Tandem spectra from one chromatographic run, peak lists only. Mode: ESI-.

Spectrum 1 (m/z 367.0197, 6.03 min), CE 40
• 128.9951 -> I=25
• 166.9916 -> I=30
• 178.9916 -> I=41
• 194.9875 -> I=34
• 198.9987 -> I=37
• 199.1331 -> I=47
• 202.9919 -> I=55
• 214.9926 -> I=26
• 216.9895 -> I=26
• 221.1389 -> I=24
• 223.0010 -> I=48
• 240.9877 -> I=32
• 242.9869 -> I=26
• 243.0074 -> I=24
• 262.9926 -> I=23
• 263.0137 -> I=22
• 266.9888 -> I=24
• 278.9885 -> I=21
• 298.9432 -> I=100
• 306.9786 -> I=44
• 326.9852 -> I=34
• 346.9929 -> I=34

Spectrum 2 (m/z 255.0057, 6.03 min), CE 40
• 68.9945 -> I=11
• 92.9945 -> I=38
• 116.9946 -> I=15
• 120.9894 -> I=8
• 128.9946 -> I=23
• 140.9943 -> I=16
• 151.0161 -> I=11
• 164.9955 -> I=9
• 166.9919 -> I=40
• 167.0104 -> I=9
• 170.9870 -> I=11
• 178.9916 -> I=21
• 186.9992 -> I=13
• 190.9927 -> I=8
• 194.9869 -> I=61
• 195.0066 -> I=20
• 206.9871 -> I=22
• 214.9928 -> I=100
• 215.0130 -> I=14
• 219.2132 -> I=21
• 234.9802 -> I=12
• 235.0012 -> I=49

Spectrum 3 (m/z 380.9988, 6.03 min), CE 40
• 137.0229 -> I=54
• 140.9944 -> I=42
• 152.9951 -> I=57
• 173.0012 -> I=65
• 188.9965 -> I=60
• 190.9918 -> I=67
• 193.0081 -> I=58
• 209.0031 -> I=43
• 213.0142 -> I=47
• 216.9902 -> I=81
• 228.9878 -> I=91
• 236.9973 -> I=50
• 252.9874 -> I=72
• 256.9798 -> I=100
• 264.9910 -> I=54
• 276.9908 -> I=74
• 280.9850 -> I=51
• 296.9926 -> I=64
• 300.9914 -> I=58
• 320.9957 -> I=43
• 340.9924 -> I=56
• 360.9960 -> I=57

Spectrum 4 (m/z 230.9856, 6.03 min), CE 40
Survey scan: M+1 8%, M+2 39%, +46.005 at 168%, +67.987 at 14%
• 68.9945 -> I=18
• 92.9946 -> I=3
• 99.9246 -> I=2
• 116.9946 -> I=14
• 118.9915 -> I=4
• 130.9916 -> I=2
• 140.9948 -> I=12
• 142.9916 -> I=2
• 144.9894 -> I=3
• 154.9917 -> I=4
• 161.0006 -> I=2
• 162.9993 -> I=2
• 166.9909 -> I=2
• 171.0050 -> I=4
• 180.9886 -> I=2
• 182.9868 -> I=15
• 187.9408 -> I=2
• 190.9921 -> I=41
• 202.9924 -> I=2
• 210.9806 -> I=12
• 210.9984 -> I=29
• 230.9859 -> I=100

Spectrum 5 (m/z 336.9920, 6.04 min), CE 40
• 92.9944 -> I=20
• 116.9943 -> I=40
• 152.9950 -> I=16
• 166.9917 -> I=41
• 173.0011 -> I=41
• 188.9969 -> I=16
• 190.9924 -> I=20
• 193.0076 -> I=61
• 204.9893 -> I=69
• 213.0148 -> I=45
• 228.9887 -> I=33
• 232.9833 -> I=100
• 233.0217 -> I=26
• 240.9883 -> I=25
• 252.9899 -> I=57
• 256.9817 -> I=50
• 268.9812 -> I=30
• 272.9964 -> I=27
• 276.9862 -> I=35
• 296.9979 -> I=19
• 316.9879 -> I=32
• 336.9957 -> I=60

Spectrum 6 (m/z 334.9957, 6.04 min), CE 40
• 92.9944 -> I=23
• 115.9196 -> I=32
• 116.9944 -> I=33
• 130.9429 -> I=25
• 166.9917 -> I=29
• 178.9928 -> I=22
• 182.9874 -> I=27
• 186.9978 -> I=34
• 190.9920 -> I=66
• 204.9886 -> I=23
• 210.9991 -> I=56
• 216.9888 -> I=22
• 220.9767 -> I=26
• 226.9925 -> I=28
• 228.9886 -> I=41
• 231.0073 -> I=52
• 254.9849 -> I=27
• 266.9845 -> I=48
• 274.9933 -> I=44
• 294.9836 -> I=58
• 314.9901 -> I=44
• 334.9923 -> I=100

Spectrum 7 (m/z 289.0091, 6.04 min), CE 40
• 92.9944 -> I=11
• 116.9947 -> I=17
• 152.9947 -> I=8
• 154.9916 -> I=17
• 164.9961 -> I=9
• 173.0011 -> I=10
• 178.9919 -> I=15
• 180.9897 -> I=13
• 182.9869 -> I=11
• 192.9818 -> I=13
• 200.9961 -> I=23
• 202.9928 -> I=8
• 204.9889 -> I=41
• 220.9778 -> I=30
• 221.0031 -> I=11
• 224.9957 -> I=12
• 228.9888 -> I=100
• 240.9885 -> I=40
• 248.9973 -> I=73
• 268.9831 -> I=34
• 269.0061 -> I=26
• 289.0131 -> I=30

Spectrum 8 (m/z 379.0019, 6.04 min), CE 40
• 140.9945 -> I=13
• 146.9601 -> I=50
• 174.9552 -> I=100
• 178.9911 -> I=15
• 202.9918 -> I=15
• 206.9866 -> I=14
• 210.9981 -> I=16
• 214.9914 -> I=13
• 215.0119 -> I=16
• 230.9861 -> I=12
• 231.0056 -> I=13
• 242.9433 -> I=26
• 250.9934 -> I=15
• 252.9891 -> I=12
• 254.9875 -> I=12
• 278.9888 -> I=15
• 290.9839 -> I=29
• 298.9924 -> I=18
• 318.9839 -> I=23
• 338.9828 -> I=24
• 358.9926 -> I=17
• 379.0072 -> I=44

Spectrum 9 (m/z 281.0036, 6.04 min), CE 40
• 116.9946 -> I=16
• 128.9949 -> I=11
• 164.9950 -> I=9
• 166.9916 -> I=17
• 173.0014 -> I=9
• 176.9962 -> I=11
• 192.9588 -> I=48
• 194.9870 -> I=17
• 197.0029 -> I=16
• 200.9968 -> I=13
• 204.9890 -> I=14
• 212.9966 -> I=10
• 216.9891 -> I=11
• 221.0041 -> I=14
• 232.9840 -> I=25
• 236.9491 -> I=29
• 237.9571 -> I=10
• 240.9885 -> I=100
• 260.9769 -> I=14
• 261.0006 -> I=47
• 263.1268 -> I=13
• 281.0062 -> I=51

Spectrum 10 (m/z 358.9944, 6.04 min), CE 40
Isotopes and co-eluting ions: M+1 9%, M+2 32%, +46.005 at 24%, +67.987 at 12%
• 92.9937 -> I=11
• 116.9937 -> I=7
• 128.9944 -> I=7
• 178.9908 -> I=9
• 202.9906 -> I=11
• 204.9872 -> I=11
• 219.8829 -> I=16
• 230.9848 -> I=11
• 250.9941 -> I=12
• 252.9875 -> I=10
• 254.9857 -> I=96
• 258.9786 -> I=7
• 268.9400 -> I=16
• 274.9915 -> I=26
• 278.9846 -> I=19
• 284.9712 -> I=9
• 290.9829 -> I=23
• 298.9920 -> I=14
• 318.9756 -> I=24
• 338.9848 -> I=24
• 342.9613 -> I=34
• 358.9911 -> I=100

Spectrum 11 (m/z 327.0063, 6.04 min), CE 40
• 92.9946 -> I=12
• 102.9475 -> I=12
• 146.9377 -> I=11
• 174.9987 -> I=9
• 178.9927 -> I=5
• 190.9279 -> I=7
• 190.9933 -> I=11
• 202.9922 -> I=6
• 216.9898 -> I=5
• 218.9869 -> I=15
• 220.0126 -> I=7
• 226.9936 -> I=6
• 238.9929 -> I=13
• 240.9883 -> I=11
• 242.9857 -> I=100
• 246.9996 -> I=6
• 259.0009 -> I=7
• 266.9854 -> I=25
• 278.9852 -> I=10
• 286.9932 -> I=16
• 306.9837 -> I=16
• 307.0107 -> I=7

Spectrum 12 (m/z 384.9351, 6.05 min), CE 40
• 92.9945 -> I=7
• 112.9844 -> I=100
• 152.9951 -> I=8
• 173.0013 -> I=8
• 180.9726 -> I=14
• 193.0080 -> I=8
• 200.9962 -> I=8
• 204.9886 -> I=7
• 216.9889 -> I=15
• 221.0026 -> I=8
• 228.9896 -> I=7
• 232.9825 -> I=11
• 236.9953 -> I=10
• 240.9878 -> I=34
• 248.9596 -> I=15
• 260.9965 -> I=14
• 276.9899 -> I=7
• 278.9856 -> I=7
• 281.0031 -> I=16
• 324.9887 -> I=11
• 344.9864 -> I=11
• 364.9865 -> I=11

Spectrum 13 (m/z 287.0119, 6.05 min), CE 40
• 78.9579 -> I=15
• 116.9945 -> I=26
• 140.9948 -> I=18
• 154.9916 -> I=44
• 170.9864 -> I=12
• 178.9920 -> I=41
• 182.9867 -> I=18
• 190.9922 -> I=15
• 192.9888 -> I=11
• 198.9982 -> I=11
• 202.9927 -> I=14
• 206.9867 -> I=34
• 216.9889 -> I=39
• 218.9860 -> I=22
• 219.2486 -> I=10
• 222.9998 -> I=11
• 226.9926 -> I=44
• 238.9936 -> I=11
• 242.9851 -> I=11
• 247.0016 -> I=31
• 266.9838 -> I=100
• 270.9405 -> I=13

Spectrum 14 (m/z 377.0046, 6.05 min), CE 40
• 185.0016 -> I=40
• 202.9927 -> I=36
• 204.9894 -> I=59
• 209.0030 -> I=29
• 212.9964 -> I=48
• 219.9257 -> I=56
• 228.9901 -> I=32
• 233.0030 -> I=66
• 240.9882 -> I=74
• 241.0713 -> I=29
• 248.9981 -> I=37
• 252.9890 -> I=32
• 268.9855 -> I=75
• 284.9734 -> I=56
• 288.9922 -> I=42
• 296.9792 -> I=34
• 308.9984 -> I=43
• 316.9882 -> I=60
• 336.9880 -> I=65
• 342.9635 -> I=33
• 356.9938 -> I=63
• 358.9937 -> I=100

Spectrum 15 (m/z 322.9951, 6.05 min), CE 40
• 68.9944 -> I=8
• 92.9945 -> I=14
• 128.9946 -> I=9
• 154.9913 -> I=11
• 166.9916 -> I=12
• 178.9918 -> I=100
• 190.9912 -> I=9
• 192.9888 -> I=20
• 194.9869 -> I=11
• 198.9984 -> I=90
• 214.9922 -> I=29
• 216.9889 -> I=44
• 219.0049 -> I=93
• 235.0009 -> I=16
• 239.0125 -> I=32
• 242.9862 -> I=28
• 254.9822 -> I=13
• 262.9936 -> I=36
• 282.9811 -> I=37
• 283.0042 -> I=17
• 302.9883 -> I=24
• 303.0147 -> I=22

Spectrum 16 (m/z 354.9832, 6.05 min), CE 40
• 92.9947 -> I=13
• 140.9946 -> I=18
• 154.9916 -> I=10
• 190.9918 -> I=81
• 202.9921 -> I=10
• 204.9889 -> I=40
• 210.9983 -> I=100
• 218.9866 -> I=11
• 226.9920 -> I=14
• 228.9882 -> I=15
• 231.0053 -> I=80
• 251.0126 -> I=51
• 254.9888 -> I=10
• 266.9848 -> I=18
• 270.9815 -> I=25
• 271.0178 -> I=20
• 274.9950 -> I=22
• 290.9872 -> I=9
• 294.9808 -> I=14
• 295.0008 -> I=14
• 314.9916 -> I=16
• 335.0101 -> I=14

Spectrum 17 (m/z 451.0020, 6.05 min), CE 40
• 78.9577 -> I=78
• 116.9947 -> I=25
• 137.0232 -> I=38
• 154.9912 -> I=27
• 170.9870 -> I=26
• 190.9927 -> I=32
• 221.1540 -> I=30
• 222.1579 -> I=36
• 238.9922 -> I=36
• 240.9884 -> I=83
• 247.0010 -> I=47
• 253.2170 -> I=31
• 256.9846 -> I=26
• 267.0089 -> I=28
• 278.9873 -> I=56
• 288.9915 -> I=38
• 306.9782 -> I=100
• 326.9875 -> I=62
• 346.9958 -> I=30
• 418.9626 -> I=65
• 431.0021 -> I=40
• 432.9801 -> I=27

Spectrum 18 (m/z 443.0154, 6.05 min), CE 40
• 68.9945 -> I=22
• 102.9557 -> I=34
• 112.9846 -> I=28
• 128.9957 -> I=22
• 137.0235 -> I=37
• 178.9926 -> I=26
• 202.9928 -> I=34
• 214.9924 -> I=39
• 222.9990 -> I=26
• 230.9875 -> I=42
• 234.9984 -> I=28
• 240.9902 -> I=23
• 250.9939 -> I=44
• 270.9991 -> I=25
• 278.9886 -> I=47
• 290.9865 -> I=22
• 298.9951 -> I=40
• 318.9989 -> I=21
• 339.0010 -> I=24
• 359.0039 -> I=23
• 403.0027 -> I=28
• 443.0090 -> I=100

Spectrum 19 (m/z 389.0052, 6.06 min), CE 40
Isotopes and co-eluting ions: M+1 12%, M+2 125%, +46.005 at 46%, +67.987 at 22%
• 92.9945 -> I=31
• 128.9951 -> I=32
• 152.9956 -> I=29
• 170.9864 -> I=24
• 178.9916 -> I=37
• 194.9870 -> I=27
• 214.9923 -> I=22
• 216.9885 -> I=57
• 220.8943 -> I=28
• 224.9958 -> I=23
• 236.9956 -> I=35
• 244.9807 -> I=46
• 252.9905 -> I=32
• 264.9867 -> I=48
• 280.9839 -> I=24
• 284.9964 -> I=29
• 300.9900 -> I=28
• 325.0098 -> I=24
• 328.9880 -> I=27
• 348.9907 -> I=44
• 368.9907 -> I=30
• 389.0035 -> I=100

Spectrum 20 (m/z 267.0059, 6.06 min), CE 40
• 68.9942 -> I=16
• 115.9194 -> I=26
• 116.9943 -> I=30
• 128.9947 -> I=15
• 130.9427 -> I=25
• 136.9849 -> I=12
• 140.9949 -> I=36
• 154.9915 -> I=14
• 178.9919 -> I=100
• 182.9848 -> I=14
• 190.9911 -> I=16
• 198.9796 -> I=14
• 198.9969 -> I=33
• 206.9869 -> I=87
• 207.0058 -> I=12
• 216.9889 -> I=69
• 218.9860 -> I=27
• 220.9762 -> I=19
• 221.1336 -> I=12
• 226.9934 -> I=98
• 238.9930 -> I=18
• 247.0009 -> I=85

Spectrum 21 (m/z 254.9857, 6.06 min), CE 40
• 68.9945 -> I=4
• 92.9945 -> I=14
• 116.9943 -> I=4
• 128.9945 -> I=7
• 140.9948 -> I=5
• 151.0165 -> I=4
• 164.9954 -> I=3
• 166.9905 -> I=12
• 167.0092 -> I=3
• 170.9850 -> I=3
• 178.9920 -> I=5
• 186.9974 -> I=5
• 194.9851 -> I=15
• 195.0055 -> I=4
• 204.9882 -> I=4
• 206.9867 -> I=8
• 214.9927 -> I=31
• 220.1130 -> I=5
• 226.9912 -> I=3
• 234.9765 -> I=4
• 235.0013 -> I=17
• 254.9840 -> I=100

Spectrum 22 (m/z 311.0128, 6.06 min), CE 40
• 92.9944 -> I=12
• 116.9947 -> I=9
• 128.9946 -> I=7
• 146.9601 -> I=58
• 166.9919 -> I=8
• 174.9553 -> I=100
• 178.9918 -> I=14
• 194.9875 -> I=10
• 202.9923 -> I=25
• 204.9899 -> I=11
• 219.8453 -> I=13
• 223.0004 -> I=19
• 226.9933 -> I=7
• 230.9853 -> I=16
• 240.9891 -> I=8
• 242.9431 -> I=8
• 242.9841 -> I=11
• 250.9938 -> I=33
• 262.9937 -> I=8
• 271.0031 -> I=27
• 290.9872 -> I=26
• 291.0107 -> I=10

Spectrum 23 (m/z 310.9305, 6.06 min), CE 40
• 68.9947 -> I=9
• 92.9945 -> I=12
• 94.9939 -> I=8
• 118.9652 -> I=9
• 146.9601 -> I=56
• 174.9553 -> I=100
• 176.9965 -> I=11
• 178.9923 -> I=15
• 194.9872 -> I=9
• 202.9925 -> I=28
• 204.9887 -> I=13
• 216.9895 -> I=9
• 218.2546 -> I=21
• 223.0007 -> I=17
• 226.9931 -> I=8
• 230.9858 -> I=17
• 242.9842 -> I=11
• 250.9937 -> I=36
• 262.9956 -> I=8
• 271.0042 -> I=26
• 290.9880 -> I=27
• 291.0103 -> I=14

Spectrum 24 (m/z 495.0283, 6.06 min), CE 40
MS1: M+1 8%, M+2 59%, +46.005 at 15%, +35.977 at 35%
• 78.9578 -> I=47
• 112.9844 -> I=31
• 214.9932 -> I=45
• 218.2109 -> I=47
• 218.2195 -> I=52
• 218.2563 -> I=100
• 219.0078 -> I=33
• 224.8163 -> I=40
• 226.9924 -> I=53
• 246.9997 -> I=81
• 262.9945 -> I=51
• 264.9887 -> I=46
• 267.0098 -> I=43
• 267.2339 -> I=79
• 272.9943 -> I=31
• 287.0112 -> I=47
• 290.9883 -> I=43
• 310.9955 -> I=45
• 346.9382 -> I=38
• 370.9968 -> I=39
• 455.0031 -> I=36
• 495.0272 -> I=55

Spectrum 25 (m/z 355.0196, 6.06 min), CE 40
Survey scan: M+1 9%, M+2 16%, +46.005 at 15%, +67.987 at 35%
• 92.9946 -> I=9
• 140.9949 -> I=15
• 190.9918 -> I=78
• 202.9929 -> I=9
• 204.9889 -> I=37
• 210.9982 -> I=100
• 218.9870 -> I=11
• 220.0232 -> I=17
• 226.9925 -> I=14
• 228.9884 -> I=17
• 231.0050 -> I=84
• 246.9996 -> I=10
• 251.0125 -> I=47
• 266.9846 -> I=22
• 270.9796 -> I=22
• 271.0165 -> I=16
• 274.9952 -> I=23
• 290.9884 -> I=10
• 294.9817 -> I=16
• 295.0041 -> I=11
• 314.9909 -> I=22
• 334.9944 -> I=16

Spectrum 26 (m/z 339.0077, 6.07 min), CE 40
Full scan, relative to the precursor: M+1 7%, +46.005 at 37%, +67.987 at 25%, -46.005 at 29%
• 92.9944 -> I=26
• 94.9936 -> I=24
• 102.9989 -> I=21
• 116.9945 -> I=26
• 128.9955 -> I=19
• 144.9897 -> I=19
• 164.9955 -> I=21
• 166.9919 -> I=26
• 185.0022 -> I=21
• 186.9985 -> I=22
• 194.9868 -> I=26
• 202.9922 -> I=25
• 204.9887 -> I=23
• 214.9929 -> I=35
• 230.9857 -> I=24
• 232.9824 -> I=24
• 250.9928 -> I=27
• 278.9858 -> I=72
• 290.9852 -> I=25
• 298.9934 -> I=49
• 319.0032 -> I=29
• 339.0075 -> I=100

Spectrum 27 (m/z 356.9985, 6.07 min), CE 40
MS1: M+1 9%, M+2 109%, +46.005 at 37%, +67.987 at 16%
• 68.9945 -> I=17
• 92.9945 -> I=34
• 116.9948 -> I=25
• 120.9894 -> I=28
• 140.9961 -> I=20
• 144.9908 -> I=26
• 161.0018 -> I=31
• 182.9864 -> I=21
• 202.9931 -> I=20
• 204.9886 -> I=46
• 219.0117 -> I=31
• 224.9952 -> I=16
• 232.9816 -> I=30
• 240.9882 -> I=36
• 252.9850 -> I=21
• 268.9825 -> I=36
• 272.9957 -> I=16
• 276.9908 -> I=16
• 296.9809 -> I=23
• 316.9803 -> I=51
• 336.9889 -> I=41
• 356.9972 -> I=100

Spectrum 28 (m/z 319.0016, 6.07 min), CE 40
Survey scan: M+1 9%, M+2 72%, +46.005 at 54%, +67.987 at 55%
• 92.9944 -> I=19
• 116.9944 -> I=29
• 128.9948 -> I=17
• 154.9919 -> I=16
• 166.9919 -> I=44
• 170.9863 -> I=20
• 182.9866 -> I=19
• 186.9992 -> I=19
• 190.9923 -> I=24
• 194.9869 -> I=42
• 202.9924 -> I=25
• 204.9891 -> I=17
• 214.9932 -> I=68
• 218.9871 -> I=23
• 230.9851 -> I=23
• 232.9827 -> I=31
• 234.9992 -> I=31
• 238.9936 -> I=33
• 250.9928 -> I=31
• 259.0029 -> I=22
• 278.9846 -> I=100
• 298.9929 -> I=66

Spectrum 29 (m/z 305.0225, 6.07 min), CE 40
• 116.9946 -> I=20
• 130.9914 -> I=18
• 140.9946 -> I=18
• 146.9599 -> I=19
• 154.9916 -> I=53
• 161.0005 -> I=28
• 174.9549 -> I=18
• 178.9919 -> I=56
• 181.0074 -> I=39
• 192.9887 -> I=25
• 201.0139 -> I=31
• 216.9886 -> I=92
• 220.9835 -> I=44
• 224.9973 -> I=27
• 236.9947 -> I=23
• 244.9816 -> I=85
• 245.0048 -> I=18
• 256.9796 -> I=23
• 264.9877 -> I=100
• 284.9973 -> I=45
• 286.9714 -> I=34
• 305.0205 -> I=18

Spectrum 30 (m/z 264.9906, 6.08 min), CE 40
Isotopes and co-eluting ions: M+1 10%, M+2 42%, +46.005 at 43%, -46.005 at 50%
• 68.9945 -> I=19
• 112.9844 -> I=19
• 116.9947 -> I=5
• 128.9948 -> I=11
• 140.9936 -> I=3
• 156.9899 -> I=5
• 161.0005 -> I=4
• 166.9919 -> I=4
• 176.9961 -> I=12
• 178.9918 -> I=36
• 181.0069 -> I=4
• 184.9830 -> I=4
• 185.0001 -> I=5
• 194.9876 -> I=8
• 197.0023 -> I=8
• 204.9891 -> I=12
• 205.0076 -> I=4
• 214.9908 -> I=3
• 216.9888 -> I=63
• 224.9959 -> I=15
• 244.9821 -> I=58
• 264.9881 -> I=100

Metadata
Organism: Edwardsiella tarda
Instrument: Agilent 6470A
Preparation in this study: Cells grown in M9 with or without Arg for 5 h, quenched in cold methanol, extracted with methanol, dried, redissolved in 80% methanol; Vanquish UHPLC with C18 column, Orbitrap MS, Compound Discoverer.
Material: Bacterial cells
Treatment: exogenous L-arginine
Medium: M9 minimal medium
Strain: ATCC 15947
Time: 5 h
Data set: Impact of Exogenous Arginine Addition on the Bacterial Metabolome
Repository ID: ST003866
